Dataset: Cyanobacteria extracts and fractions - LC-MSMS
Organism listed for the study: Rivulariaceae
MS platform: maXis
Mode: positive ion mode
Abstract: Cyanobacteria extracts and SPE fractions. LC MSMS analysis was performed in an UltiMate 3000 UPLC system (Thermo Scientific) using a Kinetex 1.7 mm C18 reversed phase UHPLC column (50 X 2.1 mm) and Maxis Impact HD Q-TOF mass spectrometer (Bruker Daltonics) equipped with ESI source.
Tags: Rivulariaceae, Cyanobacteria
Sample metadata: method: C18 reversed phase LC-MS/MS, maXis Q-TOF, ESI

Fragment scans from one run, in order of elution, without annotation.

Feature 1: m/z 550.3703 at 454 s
mz:280.246 ab:5, mz:298.261 ab:8, mz:457.346 ab:39, mz:458.349 ab:6, mz:476.219 ab:12, mz:477.218 ab:4, mz:503.242 ab:5, mz:521.250 ab:8, mz:522.258 ab:9, mz:547.235 ab:5, mz:547.384 ab:4, mz:548.237 ab:4, mz:548.352 ab:5, mz:550.369 ab:100

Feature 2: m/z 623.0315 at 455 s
mz:289.931 ab:5, mz:290.915 ab:5, mz:331.943 ab:8, mz:351.952 ab:7, mz:393.963 ab:18, mz:413.971 ab:13, mz:415.968 ab:12, mz:455.982 ab:16, mz:475.988 ab:17, mz:477.984 ab:32, mz:540.003 ab:83, mz:541.006 ab:9, mz:558.014 ab:28, mz:623.031 ab:100

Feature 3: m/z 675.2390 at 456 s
mz:508.241 ab:8, mz:509.251 ab:11, mz:534.258 ab:9, mz:537.250 ab:10, mz:544.206 ab:32, mz:545.209 ab:13, mz:546.227 ab:13, mz:548.204 ab:10, mz:601.283 ab:6, mz:617.277 ab:8, mz:672.474 ab:8, mz:673.240 ab:100, mz:673.438 ab:7, mz:675.237 ab:77

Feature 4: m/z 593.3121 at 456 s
mz:435.211 ab:4, mz:447.211 ab:3, mz:461.227 ab:3, mz:463.210 ab:6, mz:477.224 ab:5, mz:478.235 ab:3, mz:521.218 ab:3, mz:533.252 ab:47, mz:534.256 ab:24, mz:535.255 ab:5, mz:550.257 ab:35, mz:551.261 ab:21, mz:552.264 ab:5, mz:593.312 ab:100

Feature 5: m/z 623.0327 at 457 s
mz:331.944 ab:6, mz:351.952 ab:7, mz:393.963 ab:13, mz:413.971 ab:8, mz:415.966 ab:9, mz:455.981 ab:13, mz:457.978 ab:5, mz:475.990 ab:14, mz:477.984 ab:30, mz:478.981 ab:4, mz:540.004 ab:73, mz:541.007 ab:10, mz:558.014 ab:28, mz:623.031 ab:100

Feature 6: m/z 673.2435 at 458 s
mz:458.205 ab:13, mz:544.211 ab:20, mz:545.216 ab:16, mz:548.206 ab:11, mz:571.209 ab:14, mz:577.244 ab:20, mz:581.196 ab:12, mz:586.233 ab:100, mz:587.236 ab:40, mz:588.231 ab:31, mz:613.221 ab:19, mz:637.267 ab:22, mz:641.216 ab:21, mz:673.243 ab:81

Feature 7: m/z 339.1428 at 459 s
mz:228.060 ab:5, mz:229.090 ab:7, mz:235.083 ab:11, mz:236.087 ab:9, mz:242.080 ab:8, mz:243.089 ab:6, mz:249.088 ab:100, mz:250.096 ab:84, mz:258.097 ab:5, mz:263.087 ab:5, mz:264.092 ab:7, mz:265.098 ab:5, mz:272.092 ab:6, mz:281.113 ab:4

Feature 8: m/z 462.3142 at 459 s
mz:84.057 ab:4, mz:121.038 ab:9, mz:172.090 ab:5, mz:184.867 ab:4, mz:223.048 ab:5, mz:243.051 ab:12, mz:261.171 ab:4, mz:299.052 ab:4, mz:369.286 ab:30, mz:370.299 ab:4, mz:425.339 ab:5, mz:459.321 ab:4, mz:462.313 ab:100

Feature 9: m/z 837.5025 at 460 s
mz:349.190 ab:7, mz:350.193 ab:1, mz:405.217 ab:1, mz:511.286 ab:2, mz:512.286 ab:1, mz:549.228 ab:1, mz:581.255 ab:3, mz:582.259 ab:1, mz:661.467 ab:4, mz:662.466 ab:2, mz:703.476 ab:1, mz:805.475 ab:1, mz:806.483 ab:1, mz:837.502 ab:100

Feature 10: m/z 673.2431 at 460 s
mz:458.201 ab:16, mz:571.211 ab:18, mz:585.230 ab:18, mz:586.233 ab:100, mz:587.254 ab:58, mz:588.232 ab:26, mz:588.265 ab:26, mz:613.222 ab:17, mz:637.265 ab:21, mz:641.217 ab:20, mz:643.218 ab:18, mz:670.439 ab:84, mz:671.446 ab:33, mz:673.242 ab:90

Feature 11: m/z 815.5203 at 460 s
mz:137.036 ab:14, mz:231.158 ab:6, mz:249.170 ab:15, mz:277.167 ab:100, mz:278.170 ab:19, mz:295.178 ab:6, mz:313.263 ab:48, mz:314.266 ab:9, mz:351.208 ab:32, mz:352.211 ab:7, mz:589.445 ab:83, mz:590.449 ab:35, mz:591.452 ab:7

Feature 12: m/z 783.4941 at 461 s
mz:137.036 ab:20, mz:203.162 ab:4, mz:231.158 ab:10, mz:249.170 ab:15, mz:277.167 ab:100, mz:278.171 ab:16, mz:295.177 ab:3, mz:313.262 ab:38, mz:314.269 ab:9, mz:351.208 ab:21, mz:352.209 ab:5, mz:589.445 ab:51, mz:590.448 ab:21, mz:591.451 ab:6

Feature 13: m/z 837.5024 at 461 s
mz:349.189 ab:9, mz:350.194 ab:2, mz:405.218 ab:1, mz:511.286 ab:3, mz:512.288 ab:1, mz:549.228 ab:1, mz:581.256 ab:3, mz:582.257 ab:1, mz:661.466 ab:5, mz:662.471 ab:3, mz:703.483 ab:1, mz:805.476 ab:1, mz:806.478 ab:1, mz:837.503 ab:100

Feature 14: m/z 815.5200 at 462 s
mz:137.036 ab:16, mz:231.158 ab:8, mz:249.170 ab:16, mz:277.167 ab:100, mz:278.169 ab:19, mz:295.178 ab:5, mz:313.262 ab:45, mz:314.267 ab:8, mz:351.207 ab:27, mz:352.211 ab:6, mz:589.445 ab:68, mz:590.449 ab:29, mz:591.451 ab:5

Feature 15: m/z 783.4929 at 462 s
mz:137.036 ab:21, mz:203.161 ab:5, mz:231.158 ab:11, mz:249.171 ab:17, mz:250.172 ab:5, mz:277.166 ab:100, mz:278.171 ab:18, mz:295.178 ab:4, mz:313.264 ab:37, mz:314.268 ab:8, mz:351.207 ab:19, mz:589.446 ab:46, mz:590.447 ab:24, mz:591.453 ab:4

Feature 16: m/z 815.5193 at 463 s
mz:137.035 ab:17, mz:231.159 ab:7, mz:249.171 ab:11, mz:250.176 ab:4, mz:277.167 ab:100, mz:278.171 ab:12, mz:295.177 ab:4, mz:313.262 ab:35, mz:314.266 ab:6, mz:351.208 ab:32, mz:352.211 ab:10, mz:589.445 ab:64, mz:590.449 ab:31, mz:591.451 ab:7

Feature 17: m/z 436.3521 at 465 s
mz:79.024 ab:10, mz:81.039 ab:6, mz:93.042 ab:9, mz:95.056 ab:6, mz:105.042 ab:100, mz:106.046 ab:11, mz:107.059 ab:10, mz:119.059 ab:8, mz:120.055 ab:6, mz:121.076 ab:12, mz:122.070 ab:19, mz:133.078 ab:6, mz:135.092 ab:9, mz:184.869 ab:12

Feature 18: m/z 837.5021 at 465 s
mz:137.037 ab:2, mz:184.871 ab:2, mz:200.934 ab:2, mz:277.167 ab:3, mz:349.192 ab:7, mz:351.212 ab:3, mz:581.259 ab:7, mz:582.248 ab:2, mz:615.468 ab:2, mz:661.470 ab:5, mz:662.469 ab:2, mz:703.481 ab:2, mz:835.422 ab:2, mz:837.503 ab:100

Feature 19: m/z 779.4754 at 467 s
mz:242.833 ab:2, mz:249.174 ab:2, mz:335.176 ab:12, mz:336.175 ab:3, mz:351.206 ab:3, mz:467.268 ab:6, mz:468.274 ab:3, mz:475.224 ab:13, mz:476.226 ab:5, mz:589.446 ab:3, mz:711.275 ab:3, mz:761.476 ab:2, mz:777.513 ab:2, mz:779.473 ab:100

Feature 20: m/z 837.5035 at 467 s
mz:121.079 ab:7, mz:149.075 ab:5, mz:226.935 ab:7, mz:349.187 ab:7, mz:553.283 ab:6, mz:615.467 ab:7, mz:625.258 ab:8, mz:661.470 ab:7, mz:667.313 ab:32, mz:668.311 ab:15, mz:805.483 ab:6, mz:834.479 ab:5, mz:835.537 ab:8, mz:837.502 ab:100

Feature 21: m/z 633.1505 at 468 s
mz:223.047 ab:1, mz:224.048 ab:1, mz:225.034 ab:1, mz:284.996 ab:1, mz:285.997 ab:1, mz:286.994 ab:1, mz:299.052 ab:1, mz:301.047 ab:1, mz:355.063 ab:2, mz:356.059 ab:2, mz:357.058 ab:3, mz:358.061 ab:1, mz:373.090 ab:1, mz:633.150 ab:100

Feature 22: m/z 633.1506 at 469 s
mz:223.047 ab:2, mz:225.044 ab:1, mz:285.000 ab:1, mz:285.996 ab:1, mz:286.995 ab:1, mz:299.050 ab:1, mz:301.050 ab:1, mz:355.061 ab:2, mz:356.061 ab:2, mz:357.060 ab:3, mz:358.060 ab:1, mz:361.017 ab:1, mz:373.091 ab:1, mz:633.150 ab:100

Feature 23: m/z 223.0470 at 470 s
mz:151.005 ab:15, mz:153.972 ab:13, mz:155.953 ab:20, mz:179.075 ab:11, mz:190.986 ab:46, mz:207.013 ab:30, mz:208.015 ab:15, mz:208.995 ab:100, mz:210.974 ab:12

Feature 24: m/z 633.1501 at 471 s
mz:109.074 ab:3, mz:184.870 ab:3, mz:224.046 ab:2, mz:225.046 ab:2, mz:357.060 ab:3, mz:498.203 ab:3, mz:499.210 ab:2, mz:516.248 ab:2, mz:517.254 ab:3, mz:575.265 ab:4, mz:576.262 ab:2, mz:603.262 ab:6, mz:604.256 ab:2, mz:633.150 ab:100

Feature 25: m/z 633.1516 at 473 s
mz:133.081 ab:2, mz:143.067 ab:3, mz:144.068 ab:2, mz:159.094 ab:3, mz:173.111 ab:3, mz:184.867 ab:3, mz:223.051 ab:4, mz:294.854 ab:2, mz:346.780 ab:3, mz:500.219 ab:10, mz:551.266 ab:3, mz:576.259 ab:3, mz:603.255 ab:6, mz:633.151 ab:100

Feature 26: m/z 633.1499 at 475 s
mz:131.062 ab:8, mz:175.054 ab:4, mz:184.870 ab:9, mz:226.934 ab:8, mz:284.994 ab:5, mz:301.046 ab:6, mz:343.010 ab:4, mz:347.777 ab:6, mz:498.195 ab:5, mz:499.211 ab:5, mz:548.248 ab:7, mz:551.270 ab:6, mz:631.423 ab:7, mz:633.151 ab:100

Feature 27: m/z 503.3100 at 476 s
mz:91.025 ab:19, mz:105.042 ab:21, mz:107.023 ab:21, mz:117.045 ab:15, mz:119.061 ab:15, mz:121.039 ab:28, mz:123.055 ab:68, mz:137.071 ab:26, mz:149.038 ab:42, mz:157.079 ab:14, mz:165.070 ab:44, mz:184.869 ab:18, mz:231.121 ab:25, mz:503.308 ab:100

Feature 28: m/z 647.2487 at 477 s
mz:152.981 ab:3, mz:170.992 ab:3, mz:184.866 ab:3, mz:347.210 ab:2, mz:461.223 ab:2, mz:477.231 ab:4, mz:478.229 ab:3, mz:550.252 ab:15, mz:551.261 ab:9, mz:559.199 ab:2, mz:619.253 ab:5, mz:620.255 ab:3, mz:644.014 ab:2, mz:647.249 ab:100

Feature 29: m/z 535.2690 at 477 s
mz:184.869 ab:4, mz:262.240 ab:3, mz:282.265 ab:2, mz:284.802 ab:2, mz:299.295 ab:2, mz:434.207 ab:2, mz:434.237 ab:2, mz:435.250 ab:7, mz:447.209 ab:3, mz:506.231 ab:2, mz:507.273 ab:12, mz:508.274 ab:4, mz:533.252 ab:3, mz:535.267 ab:100

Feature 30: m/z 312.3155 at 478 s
mz:102.064 ab:11, mz:114.066 ab:5, mz:184.869 ab:10, mz:218.849 ab:7, mz:230.122 ab:5, mz:268.286 ab:8, mz:312.313 ab:100

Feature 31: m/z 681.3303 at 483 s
mz:479.241 ab:8, mz:507.273 ab:5, mz:535.270 ab:5, mz:551.266 ab:7, mz:561.248 ab:5, mz:563.263 ab:9, mz:565.279 ab:17, mz:566.288 ab:100, mz:567.292 ab:48, mz:568.296 ab:11, mz:593.275 ab:14, mz:595.290 ab:6, mz:649.304 ab:7, mz:681.330 ab:56

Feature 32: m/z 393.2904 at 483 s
mz:90.949 ab:8, mz:149.001 ab:100, mz:150.009 ab:8, mz:184.871 ab:13, mz:393.293 ab:12

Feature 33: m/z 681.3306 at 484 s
mz:479.242 ab:13, mz:507.273 ab:10, mz:535.268 ab:6, mz:551.264 ab:8, mz:552.271 ab:6, mz:563.260 ab:14, mz:565.281 ab:18, mz:566.286 ab:100, mz:567.292 ab:57, mz:568.298 ab:11, mz:593.277 ab:18, mz:594.281 ab:7, mz:649.299 ab:7, mz:681.330 ab:52

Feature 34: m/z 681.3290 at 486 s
mz:184.872 ab:13, mz:284.799 ab:10, mz:479.243 ab:13, mz:480.256 ab:8, mz:566.289 ab:55, mz:567.292 ab:28, mz:593.282 ab:9, mz:593.311 ab:12, mz:594.322 ab:61, mz:595.324 ab:45, mz:621.308 ab:13, mz:649.302 ab:19, mz:650.306 ab:10, mz:681.330 ab:100

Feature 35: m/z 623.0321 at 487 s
mz:289.931 ab:6, mz:331.943 ab:9, mz:351.949 ab:7, mz:353.947 ab:5, mz:393.963 ab:19, mz:413.971 ab:12, mz:415.966 ab:11, mz:455.982 ab:14, mz:475.990 ab:19, mz:477.985 ab:31, mz:540.004 ab:86, mz:541.007 ab:8, mz:558.015 ab:24, mz:623.032 ab:100

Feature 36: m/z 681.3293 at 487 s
mz:479.232 ab:11, mz:480.257 ab:8, mz:551.260 ab:9, mz:552.271 ab:9, mz:565.279 ab:8, mz:566.288 ab:21, mz:567.285 ab:9, mz:593.306 ab:12, mz:594.319 ab:100, mz:595.321 ab:35, mz:621.310 ab:14, mz:649.305 ab:16, mz:650.305 ab:9, mz:681.332 ab:94

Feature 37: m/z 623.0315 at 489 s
mz:289.931 ab:6, mz:331.943 ab:12, mz:351.951 ab:7, mz:393.962 ab:19, mz:413.970 ab:12, mz:415.965 ab:13, mz:455.982 ab:15, mz:457.978 ab:6, mz:475.990 ab:19, mz:477.985 ab:35, mz:540.003 ab:85, mz:541.009 ab:11, mz:558.015 ab:29, mz:623.031 ab:100

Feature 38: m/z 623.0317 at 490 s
mz:289.932 ab:5, mz:331.945 ab:10, mz:351.951 ab:7, mz:353.948 ab:5, mz:393.964 ab:18, mz:413.971 ab:13, mz:415.965 ab:13, mz:455.983 ab:18, mz:475.988 ab:17, mz:477.985 ab:33, mz:540.004 ab:89, mz:541.006 ab:9, mz:558.016 ab:32, mz:623.032 ab:100

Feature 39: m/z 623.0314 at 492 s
mz:289.930 ab:7, mz:331.942 ab:9, mz:351.950 ab:7, mz:393.964 ab:21, mz:413.970 ab:12, mz:415.966 ab:12, mz:455.982 ab:17, mz:457.977 ab:6, mz:475.990 ab:19, mz:477.984 ab:35, mz:540.004 ab:87, mz:541.007 ab:12, mz:558.015 ab:31, mz:623.032 ab:100

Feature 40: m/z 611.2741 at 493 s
mz:184.869 ab:6, mz:529.349 ab:100, mz:530.351 ab:30, mz:531.357 ab:6, mz:609.275 ab:30, mz:611.277 ab:25

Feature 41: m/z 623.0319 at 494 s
mz:289.931 ab:6, mz:331.944 ab:11, mz:351.950 ab:8, mz:353.945 ab:6, mz:393.964 ab:25, mz:413.970 ab:13, mz:415.966 ab:12, mz:455.982 ab:19, mz:475.989 ab:22, mz:477.986 ab:36, mz:540.004 ab:92, mz:541.008 ab:12, mz:558.015 ab:31, mz:623.032 ab:100

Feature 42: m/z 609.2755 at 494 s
mz:184.868 ab:7, mz:284.800 ab:4, mz:529.347 ab:100, mz:530.350 ab:24, mz:531.355 ab:4, mz:609.274 ab:28

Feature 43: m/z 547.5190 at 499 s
mz:210.168 ab:100, mz:211.171 ab:18, mz:227.196 ab:25, mz:228.198 ab:8, mz:530.489 ab:5, mz:547.517 ab:6

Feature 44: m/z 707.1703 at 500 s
mz:184.869 ab:1, mz:223.045 ab:1, mz:224.046 ab:1, mz:284.997 ab:1, mz:299.055 ab:1, mz:301.045 ab:1, mz:355.064 ab:1, mz:356.063 ab:1, mz:357.059 ab:2, mz:359.018 ab:1, mz:360.020 ab:1, mz:361.016 ab:1, mz:431.085 ab:1, mz:707.171 ab:100

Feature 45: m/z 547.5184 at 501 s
mz:95.057 ab:3, mz:184.870 ab:6, mz:210.168 ab:100, mz:211.172 ab:18, mz:227.196 ab:17, mz:228.199 ab:4, mz:476.223 ab:3, mz:485.360 ab:9, mz:530.489 ab:4

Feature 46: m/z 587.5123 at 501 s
mz:184.869 ab:19, mz:200.933 ab:5, mz:250.163 ab:100, mz:251.164 ab:13, mz:284.802 ab:10, mz:346.776 ab:5, mz:347.786 ab:8, mz:352.797 ab:6, mz:558.016 ab:16

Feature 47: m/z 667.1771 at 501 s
mz:149.022 ab:23, mz:167.035 ab:22, mz:221.068 ab:18, mz:225.027 ab:35, mz:239.079 ab:30, mz:284.996 ab:22, mz:299.049 ab:20, mz:341.009 ab:50, mz:342.009 ab:20, mz:355.061 ab:39, mz:359.019 ab:100, mz:360.020 ab:34, mz:361.018 ab:19, mz:429.083 ab:34

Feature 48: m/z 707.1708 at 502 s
mz:223.048 ab:1, mz:225.043 ab:1, mz:284.996 ab:1, mz:299.051 ab:1, mz:300.051 ab:1, mz:301.047 ab:1, mz:355.061 ab:2, mz:356.062 ab:2, mz:357.059 ab:3, mz:358.059 ab:1, mz:359.018 ab:1, mz:361.017 ab:1, mz:431.081 ab:1, mz:707.171 ab:100

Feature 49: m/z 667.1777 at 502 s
mz:149.022 ab:23, mz:167.035 ab:20, mz:221.068 ab:13, mz:225.026 ab:26, mz:239.079 ab:26, mz:284.996 ab:20, mz:299.049 ab:16, mz:341.009 ab:39, mz:355.060 ab:32, mz:359.020 ab:100, mz:360.021 ab:34, mz:361.018 ab:15, mz:429.082 ab:20, mz:430.084 ab:12

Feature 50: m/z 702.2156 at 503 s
mz:223.047 ab:46, mz:225.027 ab:19, mz:281.039 ab:14, mz:284.997 ab:34, mz:299.050 ab:43, mz:341.008 ab:12, mz:355.061 ab:100, mz:356.061 ab:37, mz:357.059 ab:17, mz:359.020 ab:39, mz:360.020 ab:12, mz:361.018 ab:12, mz:371.094 ab:21, mz:429.083 ab:21

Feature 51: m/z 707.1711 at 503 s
mz:162.884 ab:1, mz:184.873 ab:2, mz:200.935 ab:1, mz:223.052 ab:1, mz:284.799 ab:1, mz:299.050 ab:2, mz:300.056 ab:1, mz:355.058 ab:3, mz:356.063 ab:2, mz:357.059 ab:3, mz:359.014 ab:1, mz:360.024 ab:1, mz:536.274 ab:1, mz:707.171 ab:100

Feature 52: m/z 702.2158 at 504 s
mz:184.869 ab:61, mz:223.046 ab:26, mz:225.026 ab:45, mz:284.803 ab:56, mz:284.998 ab:42, mz:299.051 ab:62, mz:346.780 ab:45, mz:352.791 ab:25, mz:355.063 ab:100, mz:356.060 ab:61, mz:359.019 ab:82, mz:360.025 ab:23, mz:429.085 ab:51, mz:535.276 ab:60

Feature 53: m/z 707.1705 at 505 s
mz:184.874 ab:3, mz:200.933 ab:2, mz:226.936 ab:1, mz:284.800 ab:2, mz:285.804 ab:1, mz:285.999 ab:1, mz:302.815 ab:2, mz:355.065 ab:1, mz:356.068 ab:1, mz:362.009 ab:1, mz:446.710 ab:2, mz:447.707 ab:1, mz:705.477 ab:1, mz:707.170 ab:100

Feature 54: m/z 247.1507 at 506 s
mz:83.032 ab:7, mz:107.026 ab:6, mz:124.061 ab:100, mz:125.062 ab:6, mz:143.066 ab:5, mz:148.062 ab:10, mz:165.091 ab:12

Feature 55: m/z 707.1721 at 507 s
mz:73.016 ab:2, mz:184.869 ab:7, mz:200.849 ab:3, mz:200.936 ab:4, mz:207.083 ab:2, mz:218.901 ab:2, mz:284.799 ab:7, mz:342.761 ab:2, mz:344.756 ab:2, mz:356.072 ab:2, mz:357.195 ab:2, mz:446.705 ab:3, mz:536.266 ab:5, mz:707.172 ab:100

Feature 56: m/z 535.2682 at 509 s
mz:184.868 ab:7, mz:262.236 ab:3, mz:278.236 ab:4, mz:282.265 ab:6, mz:284.803 ab:3, mz:299.298 ab:4, mz:435.245 ab:4, mz:436.261 ab:3, mz:447.215 ab:6, mz:448.221 ab:3, mz:506.227 ab:3, mz:507.272 ab:10, mz:508.278 ab:5, mz:535.268 ab:100

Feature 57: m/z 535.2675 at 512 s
mz:184.870 ab:8, mz:264.251 ab:2, mz:282.263 ab:10, mz:284.801 ab:4, mz:299.290 ab:2, mz:433.194 ab:3, mz:434.240 ab:3, mz:435.249 ab:5, mz:436.254 ab:4, mz:447.215 ab:4, mz:507.271 ab:19, mz:508.274 ab:7, mz:533.244 ab:3, mz:535.268 ab:100

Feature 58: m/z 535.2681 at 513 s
mz:184.868 ab:8, mz:262.240 ab:3, mz:264.255 ab:2, mz:281.281 ab:2, mz:282.266 ab:16, mz:284.802 ab:3, mz:435.244 ab:8, mz:436.248 ab:2, mz:447.212 ab:5, mz:506.228 ab:3, mz:507.273 ab:13, mz:508.276 ab:5, mz:533.250 ab:4, mz:535.268 ab:100

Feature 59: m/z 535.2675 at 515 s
mz:184.870 ab:10, mz:282.268 ab:9, mz:284.802 ab:4, mz:309.094 ab:4, mz:365.159 ab:4, mz:434.249 ab:2, mz:435.248 ab:4, mz:436.251 ab:3, mz:447.213 ab:7, mz:506.234 ab:4, mz:507.268 ab:11, mz:508.278 ab:5, mz:533.250 ab:4, mz:535.267 ab:100

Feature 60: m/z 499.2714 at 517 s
mz:90.949 ab:9, mz:158.948 ab:5, mz:162.885 ab:7, mz:162.961 ab:3, mz:184.871 ab:27, mz:252.860 ab:5, mz:284.802 ab:14, mz:346.775 ab:6, mz:499.271 ab:100

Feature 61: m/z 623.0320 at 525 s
mz:289.931 ab:5, mz:331.943 ab:11, mz:351.951 ab:6, mz:393.963 ab:19, mz:413.970 ab:10, mz:415.967 ab:11, mz:455.983 ab:15, mz:457.977 ab:4, mz:475.989 ab:21, mz:477.986 ab:32, mz:540.004 ab:79, mz:541.006 ab:10, mz:558.015 ab:29, mz:623.031 ab:100

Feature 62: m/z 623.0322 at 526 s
mz:289.930 ab:6, mz:331.943 ab:9, mz:351.950 ab:7, mz:393.962 ab:19, mz:413.970 ab:11, mz:415.966 ab:11, mz:455.983 ab:16, mz:457.978 ab:7, mz:475.990 ab:18, mz:477.985 ab:31, mz:540.004 ab:79, mz:541.007 ab:10, mz:558.015 ab:28, mz:623.032 ab:100

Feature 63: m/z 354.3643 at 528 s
mz:270.267 ab:4, mz:294.304 ab:3, mz:312.315 ab:100, mz:313.319 ab:22, mz:354.364 ab:57

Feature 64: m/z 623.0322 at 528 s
mz:289.932 ab:5, mz:331.944 ab:9, mz:351.951 ab:7, mz:393.965 ab:16, mz:413.970 ab:10, mz:415.967 ab:11, mz:455.982 ab:16, mz:457.978 ab:4, mz:475.991 ab:15, mz:477.984 ab:26, mz:540.003 ab:77, mz:541.007 ab:7, mz:558.014 ab:23, mz:623.032 ab:100

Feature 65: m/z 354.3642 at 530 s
mz:312.315 ab:100, mz:313.318 ab:17, mz:354.364 ab:49

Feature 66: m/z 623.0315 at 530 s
mz:289.931 ab:5, mz:331.945 ab:7, mz:351.949 ab:6, mz:393.964 ab:17, mz:413.969 ab:8, mz:415.968 ab:11, mz:455.983 ab:14, mz:457.977 ab:4, mz:475.989 ab:18, mz:477.984 ab:35, mz:540.003 ab:83, mz:541.003 ab:10, mz:558.015 ab:28, mz:623.031 ab:100

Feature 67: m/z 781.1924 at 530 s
mz:223.047 ab:2, mz:225.042 ab:1, mz:284.996 ab:1, mz:299.050 ab:2, mz:301.046 ab:1, mz:355.062 ab:4, mz:356.061 ab:4, mz:357.059 ab:4, mz:358.060 ab:2, mz:360.016 ab:1, mz:361.019 ab:1, mz:373.091 ab:1, mz:431.078 ab:1, mz:781.191 ab:100

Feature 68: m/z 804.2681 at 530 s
mz:285.026 ab:10, mz:299.052 ab:18, mz:355.059 ab:23, mz:356.061 ab:14, mz:359.049 ab:88, mz:360.047 ab:12, mz:361.046 ab:11, mz:467.096 ab:75, mz:468.101 ab:27, mz:469.096 ab:17, mz:541.120 ab:100, mz:542.121 ab:40, mz:543.117 ab:48, mz:544.121 ab:15

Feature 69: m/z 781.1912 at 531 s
mz:223.048 ab:2, mz:299.051 ab:3, mz:300.051 ab:2, mz:301.046 ab:1, mz:355.061 ab:5, mz:356.061 ab:4, mz:357.059 ab:4, mz:358.059 ab:2, mz:359.020 ab:2, mz:360.023 ab:2, mz:361.019 ab:1, mz:373.088 ab:2, mz:431.082 ab:1, mz:781.191 ab:100

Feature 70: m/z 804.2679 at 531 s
mz:285.026 ab:13, mz:299.049 ab:7, mz:355.061 ab:18, mz:359.048 ab:57, mz:360.047 ab:12, mz:361.045 ab:10, mz:371.091 ab:7, mz:467.096 ab:60, mz:468.098 ab:26, mz:469.096 ab:21, mz:541.119 ab:100, mz:542.119 ab:38, mz:543.116 ab:34, mz:544.116 ab:12

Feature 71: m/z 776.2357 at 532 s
mz:223.047 ab:29, mz:281.037 ab:12, mz:284.997 ab:22, mz:299.050 ab:43, mz:341.009 ab:12, mz:355.061 ab:100, mz:356.062 ab:35, mz:357.059 ab:20, mz:359.019 ab:32, mz:360.020 ab:12, mz:371.092 ab:33, mz:372.094 ab:12, mz:429.082 ab:21, mz:445.114 ab:11

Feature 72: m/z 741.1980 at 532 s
mz:149.022 ab:30, mz:167.034 ab:25, mz:221.068 ab:15, mz:225.026 ab:21, mz:239.079 ab:26, mz:281.037 ab:36, mz:299.049 ab:100, mz:300.051 ab:25, mz:341.009 ab:24, mz:344.966 ab:16, mz:355.060 ab:19, mz:359.020 ab:53, mz:360.020 ab:21, mz:415.030 ab:25

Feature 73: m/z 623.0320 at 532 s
mz:289.931 ab:6, mz:290.915 ab:4, mz:331.943 ab:9, mz:351.953 ab:6, mz:393.962 ab:16, mz:413.971 ab:14, mz:415.964 ab:10, mz:455.982 ab:16, mz:475.989 ab:15, mz:477.986 ab:29, mz:540.003 ab:83, mz:541.010 ab:10, mz:558.015 ab:25, mz:623.031 ab:100

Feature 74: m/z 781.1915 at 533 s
mz:223.046 ab:2, mz:225.046 ab:2, mz:284.995 ab:2, mz:299.050 ab:2, mz:355.062 ab:5, mz:356.060 ab:4, mz:357.060 ab:5, mz:358.056 ab:2, mz:359.021 ab:2, mz:360.020 ab:2, mz:361.018 ab:1, mz:371.096 ab:1, mz:372.093 ab:1, mz:781.191 ab:100

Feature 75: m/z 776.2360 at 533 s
mz:223.048 ab:32, mz:281.038 ab:22, mz:284.997 ab:21, mz:299.049 ab:45, mz:300.049 ab:12, mz:355.061 ab:100, mz:356.061 ab:32, mz:357.056 ab:14, mz:359.021 ab:39, mz:360.021 ab:12, mz:371.095 ab:28, mz:372.094 ab:17, mz:429.081 ab:22, mz:430.081 ab:12

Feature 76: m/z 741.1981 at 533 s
mz:149.024 ab:20, mz:167.035 ab:15, mz:221.064 ab:11, mz:225.027 ab:15, mz:239.077 ab:22, mz:281.037 ab:36, mz:299.051 ab:100, mz:300.051 ab:29, mz:301.052 ab:15, mz:344.968 ab:16, mz:359.018 ab:39, mz:360.018 ab:13, mz:361.015 ab:11, mz:415.031 ab:12

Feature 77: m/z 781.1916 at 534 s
mz:80.916 ab:2, mz:107.938 ab:3, mz:216.906 ab:3, mz:225.025 ab:2, mz:268.970 ab:2, mz:284.803 ab:4, mz:342.762 ab:3, mz:355.063 ab:3, mz:356.062 ab:4, mz:357.064 ab:3, mz:359.019 ab:2, mz:373.091 ab:2, mz:431.075 ab:2, mz:781.190 ab:100

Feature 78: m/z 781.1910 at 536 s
mz:80.919 ab:5, mz:82.915 ab:4, mz:107.940 ab:8, mz:158.944 ab:4, mz:184.868 ab:6, mz:216.904 ab:6, mz:226.934 ab:13, mz:242.828 ab:5, mz:284.803 ab:12, mz:299.050 ab:6, mz:342.763 ab:4, mz:355.058 ab:4, mz:356.061 ab:8, mz:781.194 ab:100

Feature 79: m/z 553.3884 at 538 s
mz:90.947 ab:4, mz:156.038 ab:3, mz:184.869 ab:7, mz:185.868 ab:4, mz:263.184 ab:10, mz:282.268 ab:4, mz:284.800 ab:7, mz:313.169 ab:100, mz:314.175 ab:4, mz:315.172 ab:3, mz:550.632 ab:15, mz:551.629 ab:12, mz:553.387 ab:39

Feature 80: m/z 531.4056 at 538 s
mz:82.916 ab:17, mz:90.947 ab:60, mz:104.973 ab:100, mz:105.977 ab:16, mz:158.941 ab:36, mz:184.870 ab:62, mz:226.936 ab:43, mz:284.800 ab:26, mz:334.811 ab:15, mz:346.773 ab:19, mz:435.239 ab:35, mz:447.209 ab:17, mz:506.230 ab:16, mz:507.278 ab:30

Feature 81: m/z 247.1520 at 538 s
mz:80.919 ab:13, mz:107.032 ab:10, mz:107.938 ab:7, mz:122.073 ab:8, mz:124.062 ab:100, mz:125.066 ab:11, mz:135.946 ab:5, mz:148.066 ab:19, mz:149.067 ab:10, mz:165.095 ab:10

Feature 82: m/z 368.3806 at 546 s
mz:88.047 ab:4, mz:102.064 ab:3, mz:266.270 ab:4, mz:284.282 ab:100, mz:285.286 ab:16, mz:326.331 ab:81, mz:327.335 ab:16, mz:328.337 ab:3, mz:368.380 ab:64

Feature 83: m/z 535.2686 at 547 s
mz:90.948 ab:3, mz:107.936 ab:3, mz:184.870 ab:10, mz:282.267 ab:19, mz:283.269 ab:3, mz:284.803 ab:5, mz:296.322 ab:7, mz:435.248 ab:9, mz:447.213 ab:7, mz:462.239 ab:3, mz:506.228 ab:4, mz:507.275 ab:9, mz:533.251 ab:5, mz:535.268 ab:100

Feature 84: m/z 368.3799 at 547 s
mz:102.064 ab:4, mz:184.869 ab:9, mz:266.267 ab:3, mz:284.282 ab:100, mz:285.286 ab:16, mz:326.333 ab:73, mz:327.336 ab:19, mz:368.382 ab:51

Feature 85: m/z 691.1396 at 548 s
mz:158.943 ab:4, mz:184.868 ab:7, mz:190.882 ab:32, mz:191.886 ab:4, mz:216.903 ab:5, mz:218.901 ab:9, mz:225.024 ab:4, mz:226.938 ab:6, mz:284.801 ab:21, mz:299.044 ab:4, mz:301.049 ab:5, mz:356.063 ab:6, mz:357.070 ab:4, mz:691.137 ab:100

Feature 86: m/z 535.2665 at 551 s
mz:256.248 ab:5, mz:281.281 ab:5, mz:282.265 ab:23, mz:283.271 ab:4, mz:296.318 ab:10, mz:297.322 ab:4, mz:299.296 ab:5, mz:435.250 ab:7, mz:447.215 ab:8, mz:506.227 ab:4, mz:507.266 ab:14, mz:508.274 ab:4, mz:533.343 ab:4, mz:535.269 ab:100

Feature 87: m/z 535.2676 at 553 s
mz:90.949 ab:3, mz:107.940 ab:4, mz:158.942 ab:4, mz:281.281 ab:5, mz:282.266 ab:26, mz:296.319 ab:12, mz:435.254 ab:3, mz:447.208 ab:8, mz:448.226 ab:4, mz:506.219 ab:3, mz:507.273 ab:12, mz:508.281 ab:4, mz:533.248 ab:7, mz:535.268 ab:100

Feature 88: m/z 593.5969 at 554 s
mz:184.868 ab:5, mz:309.315 ab:15, mz:310.299 ab:100, mz:311.302 ab:23, mz:312.306 ab:4, mz:327.326 ab:36, mz:328.331 ab:5, mz:593.601 ab:7

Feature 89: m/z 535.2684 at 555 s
mz:90.948 ab:4, mz:158.944 ab:5, mz:184.870 ab:9, mz:268.290 ab:4, mz:281.281 ab:4, mz:282.267 ab:24, mz:283.272 ab:5, mz:284.799 ab:5, mz:296.320 ab:10, mz:297.325 ab:4, mz:447.220 ab:7, mz:507.274 ab:9, mz:508.286 ab:4, mz:535.268 ab:100

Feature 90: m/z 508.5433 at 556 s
mz:158.942 ab:2, mz:159.017 ab:1, mz:184.870 ab:3, mz:184.958 ab:1, mz:256.246 ab:11, mz:257.252 ab:2, mz:339.183 ab:4, mz:340.196 ab:3, mz:341.200 ab:2, mz:343.209 ab:1, mz:405.091 ab:1, mz:505.334 ab:1, mz:506.338 ab:1, mz:508.543 ab:100

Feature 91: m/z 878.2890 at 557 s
mz:355.062 ab:11, mz:359.047 ab:46, mz:360.048 ab:15, mz:361.042 ab:12, mz:433.070 ab:36, mz:434.068 ab:12, mz:467.096 ab:30, mz:468.099 ab:16, mz:469.097 ab:13, mz:541.119 ab:100, mz:542.121 ab:38, mz:543.118 ab:32, mz:544.118 ab:10, mz:615.141 ab:11
